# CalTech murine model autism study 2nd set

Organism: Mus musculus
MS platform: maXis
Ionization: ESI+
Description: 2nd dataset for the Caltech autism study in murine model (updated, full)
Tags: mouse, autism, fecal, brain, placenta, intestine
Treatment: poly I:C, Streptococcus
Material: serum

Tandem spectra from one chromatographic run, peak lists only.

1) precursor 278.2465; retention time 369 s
msms = [(81.069,78),(97.099,72),(163.111,78),(174.900,87),(177.938,66),(191.122,81),(192.909,69),(222.924,129),(236.945,69),(238.221,81),(245.224,75),(253.924,90),(257.987,96),(278.250,999)]

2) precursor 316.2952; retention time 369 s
msms = [(119.974,38),(133.973,46),(155.865,48),(246.910,40),(256.216,82),(256.265,999),(257.266,218),(274.926,43),(278.248,45),(284.246,109),(293.906,42),(294.909,50),(302.244,51),(314.274,42)]

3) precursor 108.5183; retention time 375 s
msms = [(77.997,379),(87.006,999),(90.947,284),(94.009,242),(95.013,231),(96.020,147),(96.118,168),(98.009,452),(99.015,526)]

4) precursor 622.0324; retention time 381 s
msms = [(87.044,84),(203.982,81),(269.937,98),(373.799,93),(399.347,93),(456.999,126),(475.997,118),(477.980,109),(540.007,194),(545.724,104),(552.815,87),(586.838,101),(619.363,107),(622.031,999)]

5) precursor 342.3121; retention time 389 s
msms = [(83.087,99),(95.086,49),(97.104,69),(114.090,47),(125.131,62),(128.105,55),(135.118,40),(179.132,44),(247.240,46),(265.254,108),(282.280,999),(283.286,296),(301.254,400),(301.754,164)]

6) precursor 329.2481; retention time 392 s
msms = [(79.055,105),(109.104,102),(133.100,152),(135.117,178),(153.089,130),(161.131,125),(193.123,103),(203.191,152),(207.139,163),(215.174,114),(263.894,123),(301.254,178),(311.242,105),(329.244,999)]

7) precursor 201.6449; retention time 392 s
msms = [(97.992,208),(141.048,100),(155.977,158),(170.115,266),(178.793,250),(178.875,150),(179.130,999),(185.873,142),(187.854,166),(187.990,158),(188.142,549),(190.132,733),(191.001,200),(199.141,716)]

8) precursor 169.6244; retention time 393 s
msms = [(136.121,407),(146.960,666),(153.119,999),(153.961,666)]

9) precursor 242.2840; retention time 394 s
msms = [(83.088,654),(132.967,896),(133.974,792),(137.974,999),(147.007,585),(169.810,861),(205.034,689),(211.922,689),(235.912,551),(236.879,620),(238.862,723),(238.912,689)]

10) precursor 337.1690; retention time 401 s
msms = [(152.995,89),(174.009,127),(174.833,70),(174.991,213),(183.035,80),(199.009,106),(199.027,72),(201.004,80),(228.045,95),(243.049,72),(290.967,70),(295.118,95),(335.151,97),(337.167,999)]

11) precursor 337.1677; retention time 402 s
msms = [(140.985,126),(169.015,169),(170.994,126),(174.991,253),(183.029,127),(185.007,104),(187.002,129),(189.006,258),(201.006,144),(203.021,159),(205.020,106),(239.060,129),(335.173,121),(337.172,999)]

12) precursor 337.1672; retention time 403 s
msms = [(131.001,115),(155.002,190),(169.018,180),(170.997,189),(171.030,128),(174.990,172),(185.012,112),(185.049,137),(189.004,448),(203.020,264),(209.080,106),(211.028,101),(213.047,130),(337.164,999)]

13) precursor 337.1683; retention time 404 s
msms = [(140.986,146),(155.002,81),(174.991,215),(181.017,94),(183.030,129),(185.011,111),(189.006,171),(199.000,81),(203.023,120),(225.045,158),(239.061,175),(319.210,81),(335.158,139),(337.167,999)]

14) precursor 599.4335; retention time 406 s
msms = [(87.046,27),(181.125,28),(208.905,22),(243.298,25),(319.199,123),(337.169,77),(337.207,999),(337.309,34),(338.213,193),(339.216,32),(348.756,26),(355.219,82),(360.225,37),(599.438,117)]

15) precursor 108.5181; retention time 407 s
msms = [(87.004,440),(96.008,508),(96.993,508),(98.015,999),(98.134,508)]

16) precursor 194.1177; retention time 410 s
msms = [(99.989,655),(103.952,999),(114.949,968),(154.963,655),(174.904,687)]

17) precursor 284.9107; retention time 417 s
msms = [(97.067,298),(176.999,211),(220.871,248),(228.896,254),(230.876,540),(231.897,273),(233.901,286),(238.869,186),(242.249,199),(251.911,335),(259.898,236),(261.893,999),(279.905,348),(283.280,217)]

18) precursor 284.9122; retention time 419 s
msms = [(102.061,462),(115.962,611),(162.883,447),(228.899,447),(233.900,462),(242.877,701),(252.144,447),(256.881,492),(260.900,567),(261.897,686),(262.904,492),(263.886,656),(279.902,999),(283.283,537)]

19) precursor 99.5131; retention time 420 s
msms = [(85.933,118),(87.005,133),(88.006,282),(88.024,143),(92.948,123),(97.011,999)]

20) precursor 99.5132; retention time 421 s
msms = [(87.006,188),(93.005,85),(96.009,200),(97.010,999),(97.986,194)]

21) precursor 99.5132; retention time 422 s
msms = [(88.003,180),(89.002,151),(90.948,59),(96.011,143),(97.010,999),(98.009,558)]

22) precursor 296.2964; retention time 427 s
msms = [(81.071,86),(85.100,108),(86.062,83),(111.120,86),(126.111,101),(133.976,86),(137.137,86),(158.890,105),(177.135,95),(195.954,95),(210.882,111),(226.220,105),(261.260,95),(296.298,999)]

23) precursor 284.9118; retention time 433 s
msms = [(116.974,422),(192.872,647),(194.873,549),(208.892,408),(210.886,901),(228.893,957),(233.894,661),(238.882,732),(243.879,577),(245.884,422),(251.915,436),(260.911,450),(261.908,999),(281.909,633)]

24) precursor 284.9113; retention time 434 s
msms = [(133.978,272),(172.906,231),(177.170,264),(186.191,239),(192.915,339),(210.928,256),(215.890,297),(230.896,231),(233.902,413),(251.913,239),(253.910,248),(261.896,999),(262.888,256),(279.909,652)]

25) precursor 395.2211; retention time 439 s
msms = [(116.978,272),(141.023,171),(174.993,394),(177.019,193),(185.010,219),(189.008,337),(191.025,175),(199.026,263),(325.159,228),(331.180,486),(331.214,425),(349.186,955),(367.200,999),(372.204,644)]

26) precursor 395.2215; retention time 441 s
msms = [(118.980,229),(173.014,278),(174.988,720),(177.009,229),(184.991,294),(185.015,408),(189.004,667),(191.006,343),(199.000,259),(349.190,999),(354.193,328),(367.167,240),(367.202,953),(372.203,549)]

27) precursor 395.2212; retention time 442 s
msms = [(153.024,210),(157.016,216),(167.037,189),(173.010,438),(174.999,219),(177.007,260),(189.009,355),(195.068,210),(331.177,567),(349.190,807),(367.148,198),(367.198,999),(369.192,290),(372.207,322)]

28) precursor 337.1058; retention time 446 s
msms = [(82.073,124),(257.243,120),(273.835,110),(294.231,157),(294.369,115),(295.243,147),(303.122,115),(303.261,180),(305.737,143),(312.751,129),(331.217,999),(335.219,198),(335.248,129),(337.106,727)]

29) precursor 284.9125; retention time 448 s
msms = [(115.964,248),(140.964,186),(174.900,231),(210.879,220),(215.888,209),(228.899,186),(230.890,288),(233.898,293),(246.913,220),(255.917,265),(256.900,192),(261.895,999),(279.902,542),(281.909,198)]

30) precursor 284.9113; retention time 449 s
msms = [(137.135,172),(174.861,184),(192.873,178),(200.869,195),(207.222,172),(233.901,631),(242.246,476),(246.903,207),(251.906,304),(256.892,230),(259.894,276),(261.136,207),(261.896,752),(279.904,999)]

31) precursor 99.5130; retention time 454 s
msms = [(79.013,387),(86.996,612),(88.006,999),(88.114,370),(91.115,435),(97.010,580)]

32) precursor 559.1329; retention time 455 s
msms = [(170.059,76),(223.067,95),(224.068,51),(239.148,53),(301.060,53),(305.044,83),(363.725,61),(373.092,112),(386.225,61),(399.198,70),(461.778,61),(490.848,61),(504.093,53),(559.134,999)]

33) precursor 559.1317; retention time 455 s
msms = [(223.058,62),(225.010,64),(226.041,97),(268.992,79),(301.056,76),(356.066,64),(357.065,67),(358.069,83),(373.097,143),(418.734,57),(435.771,72),(457.199,57),(477.472,60),(559.130,999)]

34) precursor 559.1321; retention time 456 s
msms = [(215.934,67),(223.068,61),(224.066,89),(225.033,51),(235.883,55),(240.228,51),(252.904,53),(266.026,71),(368.222,65),(372.104,57),(373.102,113),(400.808,65),(458.404,83),(559.130,999)]

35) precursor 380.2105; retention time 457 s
msms = [(150.980,236),(167.038,142),(185.010,184),(189.006,368),(203.025,194),(239.066,166),(241.078,149),(339.182,586),(339.219,216),(341.183,189),(355.196,246),(357.192,999),(358.204,189),(359.189,318)]

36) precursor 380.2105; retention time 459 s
msms = [(143.000,237),(174.992,394),(185.011,310),(189.007,281),(199.001,255),(203.017,272),(213.043,214),(217.030,252),(337.170,261),(339.181,724),(341.175,394),(357.195,999),(358.195,298),(359.192,463)]

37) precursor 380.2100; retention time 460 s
msms = [(157.012,139),(164.998,168),(171.029,148),(189.009,248),(199.003,179),(203.023,168),(213.038,119),(269.109,139),(339.184,480),(341.176,190),(357.194,999),(358.192,117),(359.192,177),(378.293,139)]

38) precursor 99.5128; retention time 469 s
msms = [(88.007,306),(88.082,98),(88.998,139),(96.009,173),(97.010,999),(98.010,410)]

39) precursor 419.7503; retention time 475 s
msms = [(165.024,458),(184.076,999),(188.981,527),(190.953,721),(211.031,513),(223.028,500),(239.231,458),(243.053,458),(358.165,624),(359.160,500),(367.200,569),(383.809,694),(397.760,500),(417.197,555)]

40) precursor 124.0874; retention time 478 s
msms = [(99.533,131),(124.086,999)]

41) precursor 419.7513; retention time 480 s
msms = [(125.004,397),(153.990,363),(174.996,363),(184.075,818),(185.086,431),(188.996,375),(196.989,352),(225.040,477),(358.173,693),(361.170,999),(363.172,397),(367.192,488),(399.321,340),(419.754,704)]

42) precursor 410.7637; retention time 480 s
msms = [(164.022,116),(177.011,116),(186.221,136),(209.993,153),(222.099,169),(296.034,111),(323.259,140),(343.195,805),(344.204,359),(361.210,565),(362.224,111),(363.199,198),(384.229,116),(410.762,999)]

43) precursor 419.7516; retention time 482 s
msms = [(95.082,250),(181.026,258),(184.076,999),(211.035,266),(213.115,316),(221.092,258),(229.037,633),(259.103,466),(261.118,500),(263.069,258),(288.021,266),(361.166,524),(362.165,516),(419.747,291)]

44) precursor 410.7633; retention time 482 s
msms = [(86.095,182),(124.990,182),(163.017,305),(198.962,175),(263.090,169),(264.268,208),(327.218,195),(343.195,999),(344.203,201),(361.209,525),(363.204,221),(373.838,175),(383.219,201),(410.759,675)]

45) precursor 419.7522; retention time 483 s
msms = [(160.969,413),(163.008,999),(184.055,425),(184.075,861),(185.030,597),(186.991,494),(229.034,632),(237.042,494),(239.069,425),(337.174,551),(358.111,413),(361.172,999),(363.156,402),(367.188,402)]

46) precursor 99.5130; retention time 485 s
msms = [(87.004,97),(88.004,386),(88.024,182),(96.013,216),(97.010,999)]

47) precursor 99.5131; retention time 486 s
msms = [(88.003,110),(88.025,106),(96.013,98),(97.010,999),(98.005,102)]

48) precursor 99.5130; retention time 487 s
msms = [(74.939,381),(78.993,263),(88.003,799),(90.948,218),(96.003,236),(96.997,345),(97.012,999)]

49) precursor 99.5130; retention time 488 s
msms = [(87.003,167),(88.004,745),(96.007,208),(97.012,999)]

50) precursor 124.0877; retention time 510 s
msms = [(96.040,73),(115.966,221),(116.967,70),(124.089,999)]

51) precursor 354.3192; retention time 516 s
msms = [(89.043,130),(119.091,108),(121.076,185),(131.084,103),(135.086,175),(147.083,122),(169.198,108),(313.296,175),(314.293,149),(331.301,391),(332.307,144),(349.312,144),(350.283,112),(354.324,999)]

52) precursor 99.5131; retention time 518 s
msms = [(74.936,170),(88.006,999),(92.952,202),(97.010,901)]

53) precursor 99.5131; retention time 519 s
msms = [(74.936,166),(79.020,253),(87.004,213),(88.993,266),(97.010,999),(98.006,333)]

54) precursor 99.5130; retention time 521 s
msms = [(88.003,307),(97.011,999),(98.008,162),(99.513,725)]

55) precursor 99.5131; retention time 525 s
msms = [(88.005,240),(89.005,233),(97.010,999),(98.008,210)]

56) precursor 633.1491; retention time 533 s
msms = [(223.066,44),(224.066,77),(225.048,91),(227.042,48),(297.082,57),(299.060,70),(300.064,42),(301.059,52),(357.071,89),(371.100,98),(372.104,91),(373.097,140),(447.116,89),(633.150,999)]

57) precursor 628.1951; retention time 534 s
msms = [(87.042,319),(167.056,279),(223.061,481),(224.065,324),(225.044,709),(226.041,191),(299.064,566),(355.069,999),(356.072,216),(357.064,228),(371.101,973),(372.107,569),(429.089,242),(445.117,313)]

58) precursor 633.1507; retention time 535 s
msms = [(87.044,129),(203.130,97),(223.062,109),(224.066,104),(225.044,109),(225.067,156),(287.011,134),(300.072,99),(357.069,159),(373.098,141),(381.757,97),(447.119,87),(563.668,94),(633.150,999)]

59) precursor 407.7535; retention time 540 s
msms = [(86.097,270),(153.015,185),(174.991,180),(179.038,160),(184.072,185),(189.001,160),(211.933,215),(279.124,160),(289.127,185),(331.194,160),(337.168,999),(339.162,170),(340.158,170),(384.740,160)]

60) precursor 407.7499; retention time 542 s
msms = [(125.001,146),(179.021,84),(184.069,192),(203.022,153),(209.072,102),(239.036,92),(246.014,84),(264.269,161),(337.168,999),(339.165,133),(343.193,186),(364.691,84),(398.204,107),(398.833,82)]

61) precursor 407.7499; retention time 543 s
msms = [(86.098,316),(125.004,243),(163.024,152),(174.989,152),(184.073,531),(184.998,188),(189.008,155),(203.025,200),(209.011,121),(225.992,118),(335.151,301),(337.168,999),(339.163,170),(358.682,146)]

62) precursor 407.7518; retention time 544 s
msms = [(86.097,276),(176.988,235),(181.026,224),(184.077,410),(203.027,212),(239.064,201),(240.104,149),(253.075,272),(334.178,287),(335.156,164),(337.169,999),(338.172,440),(339.151,268),(340.172,149)]

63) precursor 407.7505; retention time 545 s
msms = [(124.998,229),(143.000,206),(157.016,301),(163.018,592),(184.077,670),(189.006,357),(207.023,257),(225.039,385),(239.242,240),(335.174,452),(337.163,882),(339.159,508),(406.247,212),(407.754,999)]

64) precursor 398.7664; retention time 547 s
msms = [(115.966,159),(133.976,130),(163.017,302),(177.063,151),(281.023,118),(319.199,147),(327.222,143),(331.218,151),(337.208,999),(351.846,135),(355.221,281),(357.206,192),(357.395,212),(374.281,135)]

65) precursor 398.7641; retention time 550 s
msms = [(117.960,142),(139.151,104),(163.018,138),(184.075,123),(239.097,112),(296.197,134),(319.301,142),(333.829,153),(337.206,999),(338.216,201),(338.808,116),(351.838,142),(368.195,116),(398.762,503)]

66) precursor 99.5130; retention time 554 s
msms = [(83.089,111),(84.947,80),(88.005,338),(97.010,999)]

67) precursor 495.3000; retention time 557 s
msms = [(89.060,17),(105.108,23),(184.070,30),(186.126,24),(284.269,21),(306.133,17),(318.961,24),(341.107,19),(351.949,17),(388.686,21),(442.997,25),(479.335,32),(493.270,25),(495.301,999)]

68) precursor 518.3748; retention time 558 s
msms = [(225.049,72),(249.068,417),(258.069,68),(305.129,303),(361.194,617),(362.191,116),(417.260,580),(418.256,110),(473.317,999),(474.323,386),(475.322,125),(515.353,208),(516.354,154),(518.377,231)]

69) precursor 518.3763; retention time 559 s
msms = [(175.018,74),(223.063,108),(249.072,264),(284.693,108),(305.133,277),(361.138,90),(361.196,999),(362.187,167),(417.256,309),(418.265,81),(473.322,738),(474.318,259),(515.244,88),(515.361,264)]

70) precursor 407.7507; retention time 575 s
msms = [(155.004,229),(176.985,220),(184.076,378),(185.009,311),(190.994,244),(199.027,215),(225.042,339),(239.054,382),(334.173,296),(335.151,291),(337.167,999),(339.162,617),(378.210,306),(407.750,397)]

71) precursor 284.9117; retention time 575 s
msms = [(112.068,414),(116.972,252),(137.094,313),(208.833,333),(210.884,272),(224.001,343),(228.890,283),(233.905,636),(238.894,293),(246.908,262),(253.885,353),(261.895,999),(262.897,313),(269.913,262)]

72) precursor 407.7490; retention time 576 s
msms = [(86.097,325),(124.990,178),(163.018,416),(184.073,465),(189.004,356),(191.004,216),(210.181,204),(227.053,151),(337.168,999),(338.165,238),(339.160,443),(352.182,170),(361.692,155),(407.753,394)]

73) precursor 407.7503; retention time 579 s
msms = [(167.037,173),(169.019,122),(181.019,119),(184.069,279),(188.007,129),(189.010,119),(199.029,129),(229.044,177),(278.159,119),(300.026,129),(334.170,258),(337.164,999),(339.170,217),(340.167,129)]

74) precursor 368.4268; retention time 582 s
msms = [(184.071,246),(184.891,50),(185.080,53),(187.149,64),(264.268,103),(267.224,67),(269.258,109),(280.729,64),(307.260,39),(341.011,117),(352.122,59),(368.429,999)]

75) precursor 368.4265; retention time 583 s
msms = [(184.073,103),(185.892,32),(204.105,27),(253.975,57),(262.022,48),(264.274,69),(310.848,64),(312.768,39),(314.115,50),(357.299,55),(368.426,999)]

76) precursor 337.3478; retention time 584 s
msms = [(123.114,38),(137.133,56),(170.994,62),(204.901,38),(250.264,91),(251.256,69),(291.880,58),(300.822,47),(300.944,62),(312.191,56),(315.047,40),(319.291,60),(319.338,49),(337.350,999)]

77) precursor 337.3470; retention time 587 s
msms = [(81.070,71),(83.087,68),(97.099,65),(123.114,65),(125.012,52),(153.162,87),(217.125,38),(267.098,49),(274.181,68),(294.009,60),(307.898,87),(335.146,68),(337.345,999)]

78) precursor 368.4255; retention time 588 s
msms = [(184.076,78),(196.208,40),(200.207,46),(264.271,190),(311.299,36),(321.812,45),(334.667,43),(349.120,36),(349.279,35),(357.255,40),(357.321,66),(357.803,61),(360.808,41),(368.427,999)]

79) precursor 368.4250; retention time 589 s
msms = [(176.156,27),(184.078,153),(219.207,22),(225.100,27),(264.272,114),(265.271,59),(285.833,34),(311.169,14),(330.807,22),(353.286,31),(355.068,30),(357.310,31),(368.427,999)]

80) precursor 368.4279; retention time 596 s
msms = [(118.895,47),(125.002,36),(125.986,32),(137.134,45),(184.058,33),(264.267,113),(273.256,33),(284.302,36),(288.910,39),(307.043,41),(335.365,45),(352.359,47),(357.779,44),(368.425,999)]

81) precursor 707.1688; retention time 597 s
msms = [(87.045,176),(184.073,98),(225.041,160),(285.009,146),(297.085,112),(299.061,171),(355.072,106),(357.072,101),(371.106,106),(372.104,132),(373.095,141),(447.113,103),(704.207,84),(707.170,999)]

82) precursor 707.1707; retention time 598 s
msms = [(87.044,84),(184.072,161),(223.061,70),(225.047,150),(285.014,72),(299.064,117),(301.065,66),(356.068,66),(357.075,69),(373.096,105),(374.100,59),(431.093,64),(447.118,68),(707.172,999)]

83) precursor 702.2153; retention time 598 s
msms = [(184.075,469),(223.062,427),(225.044,585),(285.013,380),(299.061,541),(355.073,799),(359.024,344),(371.103,999),(372.103,298),(429.088,325),(430.095,393),(445.119,388),(698.451,367),(698.950,424)]

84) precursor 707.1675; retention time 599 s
msms = [(225.041,69),(225.059,51),(285.010,104),(299.060,70),(300.066,74),(301.059,59),(355.065,77),(356.073,75),(357.069,88),(360.038,53),(372.102,50),(373.096,82),(447.130,87),(707.169,999)]

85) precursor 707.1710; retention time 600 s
msms = [(87.045,189),(175.135,152),(184.077,190),(223.067,85),(225.043,104),(225.064,102),(299.057,89),(355.067,73),(359.057,74),(373.093,92),(431.086,79),(445.128,83),(704.189,82),(707.172,999)]

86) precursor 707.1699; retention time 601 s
msms = [(87.044,192),(175.131,230),(184.075,493),(225.057,152),(355.065,179),(357.066,135),(361.017,159),(371.102,196),(372.096,175),(373.104,348),(563.048,283),(704.577,240),(705.424,142),(707.167,999)]

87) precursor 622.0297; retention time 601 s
msms = [(78.933,125),(87.043,129),(117.100,229),(157.124,115),(184.888,175),(322.945,154),(371.945,122),(436.756,100),(507.341,150),(540.005,122),(580.556,125),(619.365,462),(620.367,204),(622.026,999)]

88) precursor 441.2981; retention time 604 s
msms = [(80.950,82),(83.047,70),(137.059,86),(188.960,70),(252.861,89),(286.753,89),(322.812,73),(337.174,105),(339.167,79),(356.143,76),(370.946,95),(422.307,114),(435.029,73),(441.303,999)]

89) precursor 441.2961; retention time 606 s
msms = [(135.971,104),(176.988,108),(184.078,181),(187.986,111),(218.918,96),(226.117,115),(315.158,104),(337.162,219),(339.140,96),(372.950,92),(397.716,119),(419.734,88),(434.848,219),(441.301,999)]

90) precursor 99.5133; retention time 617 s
msms = [(87.011,342),(88.006,486),(97.011,999),(98.006,252)]

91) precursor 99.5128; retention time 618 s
msms = [(79.996,300),(97.012,999),(98.008,400)]
